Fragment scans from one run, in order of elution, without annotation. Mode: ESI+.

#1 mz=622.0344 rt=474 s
622.0302 : 100
558.0156 : 6
541.0083 : 3
540.0081 : 18
477.9872 : 8
475.9982 : 4
455.9885 : 4
415.9732 : 3
413.9778 : 5
393.9701 : 5
351.9653 : 2
349.9624 : 2
331.9578 : 3
329.9626 : 2
290.9301 : 2
289.9485 : 2
267.9408 : 2
245.9426 : 2

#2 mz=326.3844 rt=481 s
326.3827 : 100
187.2302 : 3
186.2266 : 19
184.2127 : 2
119.0897 : 2

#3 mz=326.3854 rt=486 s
326.3809 : 100
187.2287 : 3
186.2254 : 17
184.2103 : 2

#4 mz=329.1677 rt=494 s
327.3841 : 40
326.3808 : 100
186.2247 : 23
119.0899 : 5

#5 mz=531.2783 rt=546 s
419.2346 : 13
364.1790 : 5
363.1747 : 100
307.1117 : 50
263.1316 : 5
251.0516 : 24
119.0907 : 22

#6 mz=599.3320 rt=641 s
599.3277 : 100
319.1480 : 25

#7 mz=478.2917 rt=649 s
435.2043 : 6
405.1948 : 6
354.1696 : 5
353.1649 : 41
336.1591 : 5
335.1555 : 50
317.1455 : 30
260.1757 : 7
259.1718 : 18
220.1802 : 13
219.1786 : 100
203.1455 : 5

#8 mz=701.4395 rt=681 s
701.4321 : 100
698.4943 : 6
589.3019 : 4

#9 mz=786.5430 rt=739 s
664.4550 : 5
663.4540 : 8
608.3942 : 10
607.3938 : 26
552.3308 : 10
551.3261 : 41
496.2683 : 10
495.2643 : 29
439.2034 : 11
125.0907 : 6
124.0921 : 100
123.0958 : 13
122.1012 : 5

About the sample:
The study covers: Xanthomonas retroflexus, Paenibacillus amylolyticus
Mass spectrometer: microTOF LC
Time: 24 h
Extract: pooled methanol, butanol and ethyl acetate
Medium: 50% tryptic soy agar
Data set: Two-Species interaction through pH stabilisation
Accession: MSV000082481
